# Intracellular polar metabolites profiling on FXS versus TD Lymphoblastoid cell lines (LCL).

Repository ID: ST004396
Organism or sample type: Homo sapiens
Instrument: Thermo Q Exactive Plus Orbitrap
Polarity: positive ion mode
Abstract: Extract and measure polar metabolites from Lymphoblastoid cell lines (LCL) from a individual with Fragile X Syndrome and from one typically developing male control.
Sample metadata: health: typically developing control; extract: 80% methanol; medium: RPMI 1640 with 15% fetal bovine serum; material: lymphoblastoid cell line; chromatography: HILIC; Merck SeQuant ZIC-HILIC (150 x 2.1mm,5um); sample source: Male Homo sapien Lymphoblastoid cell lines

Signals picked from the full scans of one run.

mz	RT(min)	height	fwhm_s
84.064	8.44	4.8e4	11
462.114	8.44	4.8e4	6
91.030	8.44	3.5e4	14
245.136	8.46	2.1e5	13
352.055	8.46	1.8e5	13
257.153	8.46	9.2e4	23
284.197	8.46	8.9e4	17
223.154	8.46	7.8e4	13
388.181	8.46	5.9e4	13
374.036	8.46	5.7e4	10
235.169	8.46	3.9e4	13
232.170	8.46	3.9e4	10
128.071	8.48	2.2e5	16
202.071	8.48	1.1e5	11
162.022	8.48	9.5e4	9
653.122	8.48	6.1e4	7
222.116	8.48	5.7e4	10
436.342	8.48	5.0e4	11
188.005	8.48	4.3e4	13
339.264	8.48	3.3e4	10
254.211	8.48	3.0e4	6
184.133	8.48	2.8e4	9
615.175	8.51	2.9e5	9
288.075	8.51	2.7e5	14
637.157	8.51	2.0e5	10
233.059	8.51	1.7e5	11
89.108	8.51	1.2e5	30
203.114	8.51	1.1e5	10
659.138	8.51	9.9e4	10
348.043	8.51	8.8e4	9
315.158	8.51	8.4e4	7
77.022	8.51	8.0e4	10
568.185	8.51	6.9e4	9
99.092	8.51	6.4e4	14
245.059	8.51	6.4e4	10
198.112	8.51	5.4e4	11
168.138	8.51	4.6e4	13
252.107	8.53	2.9e5	9
541.161	8.53	1.5e5	13
477.113	8.53	1.3e5	9
175.071	8.53	1.3e5	11
101.060	8.53	1.3e5	13
152.049	8.53	9.4e4	6
100.022	8.53	9.1e4	10
212.085	8.53	8.8e4	9
127.087	8.53	8.5e4	23
268.212	8.53	7.0e4	13
136.112	8.53	5.6e4	14
160.097	8.53	5.3e4	14
124.076	8.53	5.2e4	13
438.379	8.53	4.7e4	7
204.087	8.53	4.0e4	10
329.148	8.55	1.1e5	11
333.176	8.55	1.1e5	7
112.076	8.55	8.5e4	105
74.072	8.55	7.7e4	17
493.091	8.55	6.9e4	6
217.159	8.55	5.3e4	16
242.077	8.58	2.3e5	8
194.085	8.58	2.1e5	135
425.044	8.58	1.8e5	14
168.069	8.58	1.7e5	17
156.138	8.58	8.3e4	21
85.029	8.60	3.5e5	11
491.157	8.60	2.9e5	10
301.127	8.60	2.6e5	8
490.177	8.60	1.3e5	13
131.034	8.63	3.4e5	11
317.083	8.63	2.6e5	11
396.164	8.63	2.0e5	21
250.093	8.63	1.9e5	14
238.045	8.63	1.6e5	10
333.060	8.63	1.2e5	10
535.122	8.63	8.9e4	10
193.159	8.63	7.7e4	10
353.095	8.65	1.8e5	11
353.108	8.65	1.6e5	7
189.087	8.65	1.4e5	10
252.083	8.65	1.2e5	14
284.033	8.65	1.1e5	13
421.111	8.65	1.1e5	7
375.090	8.65	9.8e4	14
71.073	8.65	7.0e4	14
361.089	8.67	2.1e5	8
157.170	8.67	1.4e5	16
148.076	8.67	9.4e4	13
297.588	8.70	2.9e5	13
166.026	8.70	2.9e5	16
140.011	8.70	2.3e5	14
286.591	8.70	1.7e5	10
480.652	8.70	1.2e5	7
213.094	8.70	1.2e5	24
417.143	8.70	1.1e5	18
264.047	8.70	9.8e4	30
578.227	8.72	2.5e5	10
182.866	8.72	1.8e5	13
185.293	8.72	1.8e5	14
572.187	8.72	1.7e5	7
386.112	8.72	8.8e4	6
294.580	8.72	8.4e4	13
184.044	8.74	2.5e5	14
308.579	8.74	1.3e5	4
405.095	8.74	1.0e5	9
183.468	8.74	7.8e4	11
245.136	8.77	2.7e5	10
101.108	8.77	1.6e5	9
99.092	8.77	1.0e5	7
73.077	8.77	9.6e4	11
184.155	8.79	2.0e5	13
74.024	8.79	1.4e5	10
361.074	8.79	1.3e5	10
265.080	8.79	1.1e5	19
560.079	8.81	1.1e5	6
157.061	8.81	9.8e4	9
263.054	8.81	9.1e4	14
230.991	8.81	8.4e4	7
272.017	8.81	8.1e4	7
198.085	8.81	7.2e4	9
116.034	8.84	1.8e5	11
339.080	8.84	1.3e5	9
186.053	8.84	1.1e5	10
140.118	8.84	5.8e4	65
178.009	8.86	1.7e5	10
125.038	8.86	1.1e5	103
611.103	8.86	1.1e5	10
270.148	8.86	5.2e4	23
121.101	8.86	3.5e4	19
336.140	8.89	8.5e4	12
633.084	8.89	7.1e4	7
200.165	8.89	3.4e4	43
134.118	8.89	3.4e4	49
150.113	8.89	3.0e4	45
358.122	8.91	1.1e5	9
215.223	8.91	6.0e4	10
204.226	8.91	3.7e4	6
219.023	8.91	3.7e4	6
472.001	8.91	3.5e4	14
154.086	8.91	3.5e4	90
234.077	8.93	3.3e5	14
450.018	8.93	2.0e5	13
161.128	8.93	9.4e4	13
263.049	8.93	7.0e4	19
244.165	8.93	6.2e4	10
170.129	8.93	5.0e4	30
352.055	8.93	3.3e4	6
146.027	8.96	1.3e5	12
491.032	8.96	6.2e4	12
576.193	8.96	4.6e4	9
126.128	8.96	3.5e4	22
346.047	8.96	3.5e4	9
284.053	8.98	7.8e4	12
151.035	8.98	6.8e4	36
221.186	8.98	6.6e4	14
228.037	8.98	6.4e4	10
302.063	8.98	5.6e4	13
357.122	8.98	4.6e4	12
180.044	9.01	7.2e4	33
120.066	9.01	6.1e4	23
325.043	9.01	5.1e4	13
134.081	9.01	5.0e4	14
470.144	9.01	4.2e4	13
791.153	9.01	4.1e4	7
124.112	9.01	3.7e4	100
230.175	9.01	3.5e4	28
276.119	9.03	2.2e5	12
489.114	9.03	1.2e5	10
428.275	9.03	1.1e5	36
234.025	9.03	6.0e4	10
275.135	9.03	3.5e4	6
91.030	9.03	3.5e4	115
194.154	9.03	3.2e4	52
438.379	9.03	3.2e4	36
526.431	9.03	3.1e4	55
284.197	9.05	1.7e5	32
257.153	9.05	1.0e5	38
360.150	9.05	7.5e4	42
216.014	9.05	5.3e4	9
395.109	9.05	4.0e4	9
224.164	9.05	3.4e4	9
97.065	9.05	3.1e4	17
482.405	9.05	3.1e4	16
456.201	9.05	2.9e4	7
167.013	9.05	2.8e4	26
245.113	9.08	3.5e5	12
405.009	9.08	2.2e5	13
205.082	9.08	9.7e4	12
267.173	9.08	4.3e4	29
646.040	9.08	3.6e4	12
310.095	9.08	3.5e4	17
231.134	9.08	2.9e4	31
122.097	9.08	2.8e4	22
325.113	9.08	2.8e4	43
159.100	9.08	2.5e4	10
140.071	9.08	2.5e4	33
195.088	9.08	2.4e4	15
630.072	9.10	3.6e5	15
422.036	9.10	2.9e5	13
625.115	9.10	1.9e5	10
168.066	9.10	1.4e5	13
168.069	9.10	1.3e5	28
653.147	9.10	1.0e5	13
212.085	9.10	7.4e4	28
187.079	9.10	6.1e4	9
212.103	9.10	6.0e4	25
139.058	9.10	5.0e4	9
297.242	9.10	3.3e4	87
172.146	9.10	3.2e4	30
141.102	9.10	3.0e4	23
167.118	9.10	2.8e4	10
144.066	9.13	1.8e5	13
324.059	9.13	1.7e5	12
245.136	9.13	1.3e5	25
343.123	9.13	6.2e4	41
426.991	9.13	4.6e4	12
143.118	9.13	4.0e4	35
97.029	9.13	3.9e4	15
237.196	9.13	2.9e4	56
388.181	9.15	3.4e5	16
652.053	9.15	1.1e5	15
615.154	9.15	8.6e4	10
262.103	9.15	4.8e4	7
285.200	9.15	3.6e4	15
260.053	9.15	3.4e4	7
274.092	9.15	3.4e4	6
358.233	9.15	3.0e4	10
162.091	9.15	2.7e4	25
140.021	9.15	2.5e4	10
123.117	9.15	2.3e4	28
141.051	9.18	1.5e5	36
483.121	9.18	1.1e5	12
191.066	9.18	7.4e4	12
214.969	9.18	7.0e4	9
158.986	9.18	4.0e4	35
147.113	9.18	3.2e4	51
417.377	9.18	3.2e4	28
171.138	9.18	2.9e4	22
240.143	9.18	2.9e4	22
135.117	9.18	2.8e4	29
200.128	9.18	2.6e4	7
280.162	9.18	2.6e4	12
176.092	9.18	2.5e4	12
143.040	9.18	2.3e4	16
106.053	9.18	2.1e4	10
220.133	9.20	4.2e4	54
173.129	9.20	3.6e4	51
279.101	9.20	3.6e4	28
82.014	9.20	3.3e4	23
97.048	9.20	2.9e4	32
156.991	9.22	1.0e5	41
255.064	9.22	9.9e4	10
222.029	9.22	3.0e4	6
271.143	9.22	2.8e4	7
154.134	9.22	2.7e4	12
128.954	9.25	2.3e5	15
381.079	9.25	1.8e5	10
144.928	9.25	7.6e4	25
120.972	9.25	4.2e4	9
352.055	9.25	3.5e4	6
153.091	9.25	3.4e4	22
174.112	9.25	3.1e4	52
157.988	9.25	2.8e4	13
126.103	9.25	2.7e4	19
139.018	9.27	3.6e5	45
203.223	9.27	3.3e5	9
576.193	9.27	2.2e5	9
289.162	9.27	1.1e5	30
146.165	9.27	7.0e4	9
122.007	9.27	6.5e4	12
215.223	9.27	4.9e4	9
169.058	9.27	4.4e4	6
157.028	9.27	2.8e4	16
223.180	9.27	2.6e4	25
198.149	9.27	2.1e4	12
349.054	9.30	1.1e5	12
89.108	9.30	8.9e4	17
137.046	9.30	4.9e4	15
371.036	9.30	3.2e4	7
213.123	9.30	2.1e4	10
231.097	9.32	1.4e5	15
97.992	9.32	1.1e5	50
185.990	9.32	8.7e4	9
164.930	9.32	6.1e4	13
130.164	9.32	2.4e4	6
164.008	9.35	1.7e5	10
283.967	9.35	4.8e4	6
205.035	9.35	3.6e4	10
153.102	9.35	2.8e4	10
142.948	9.37	2.3e5	23
262.907	9.37	8.7e4	20
379.916	9.37	7.6e4	6
155.082	9.37	3.1e4	32
147.055	9.37	3.0e4	17
81.070	9.37	2.2e4	9
302.196	9.37	2.2e4	9
290.269	9.37	2.1e4	10
436.866	9.39	6.8e4	19
145.986	9.39	5.8e4	49
263.087	9.39	4.2e4	17
158.922	9.39	2.9e4	12
240.925	9.39	2.8e4	19
114.111	9.39	2.4e4	9
389.345	9.39	2.2e4	19
159.100	9.39	2.2e4	10
373.911	9.42	6.9e4	20
459.902	9.42	6.1e4	9
481.885	9.42	5.1e4	9
316.961	9.42	4.3e4	25
188.128	9.42	3.1e4	25
261.110	9.42	2.6e4	7
285.181	9.42	2.2e4	17
203.007	9.44	2.2e5	86
186.076	9.44	1.8e5	19
221.077	9.44	7.4e4	9
358.876	9.44	6.0e4	17
76.040	9.44	2.4e4	25
88.096	9.44	2.1e4	13
414.884	9.47	1.7e5	20
460.824	9.47	1.1e5	16
300.983	9.47	1.1e5	23
500.023	9.47	4.0e4	12
210.149	9.47	3.0e4	25
85.065	9.47	2.7e4	58
286.958	9.47	2.6e4	19
211.133	9.47	2.5e4	10
184.170	9.47	2.4e4	23
171.157	9.47	2.2e4	22
336.894	9.49	2.2e5	14
357.934	9.49	2.1e5	20
98.985	9.49	1.3e5	12
433.887	9.49	1.3e5	12
140.011	9.49	6.8e4	12
88.040	9.49	4.9e4	22
353.920	9.49	4.5e4	14
103.956	9.49	3.3e4	42
235.092	9.49	2.8e4	7
278.881	9.49	2.5e4	16
212.164	9.49	2.3e4	16
438.842	9.51	3.4e5	14
134.045	9.51	2.7e5	19
243.026	9.51	7.1e4	12
120.066	9.51	6.2e4	23
288.084	9.51	4.9e4	9
306.095	9.51	3.6e4	20
161.111	9.51	3.5e4	119
476.827	9.51	2.7e4	9
204.008	9.51	2.4e4	13
461.918	9.54	9.2e4	14
218.125	9.54	5.9e4	12
248.088	9.54	4.3e4	10
658.741	9.54	4.1e4	10
145.050	9.54	2.9e4	10
416.882	9.54	2.3e4	12
150.055	9.54	2.3e4	9
174.087	9.54	2.3e4	19
236.164	9.54	2.2e4	14
207.138	9.54	2.1e4	10
335.073	9.56	3.0e5	10
430.862	9.56	5.5e4	17
283.019	9.56	5.4e4	12
578.776	9.56	3.6e4	10
456.840	9.56	3.3e4	14
498.809	9.56	3.2e4	10
260.011	9.56	3.0e4	26
482.806	9.56	2.6e4	12
236.149	9.56	2.5e4	12
229.235	9.56	2.2e4	7
233.059	9.56	2.2e4	12
184.048	9.59	1.3e5	13
357.055	9.59	4.0e4	10
300.202	9.59	2.9e4	28
183.975	9.61	4.5e4	23
167.082	9.61	3.0e4	35
179.049	9.61	3.0e4	39
74.099	9.61	2.7e4	9
141.102	9.61	2.5e4	17
377.229	9.61	2.2e4	12
175.148	9.63	3.4e4	20
126.128	9.63	2.4e4	16
162.091	9.63	2.3e4	9
570.457	9.63	2.0e4	22
223.075	9.66	2.3e5	10
310.087	9.66	9.8e4	40
212.104	9.66	6.9e4	54
227.164	9.66	3.5e4	26
438.378	9.66	2.5e4	20
122.060	9.66	2.5e4	6
169.097	9.66	2.5e4	30
280.162	9.66	2.3e4	16
529.987	9.68	1.6e5	7
293.098	9.68	4.7e4	36
200.201	9.68	3.4e4	38
221.017	9.68	3.1e4	30
122.097	9.68	2.6e4	16
207.138	9.68	2.5e4	13
218.984	9.71	8.9e4	86
324.059	9.71	5.3e4	14
567.970	9.71	4.7e4	22
160.108	9.71	4.4e4	20
310.095	9.71	3.9e4	27
184.082	9.71	3.4e4	16
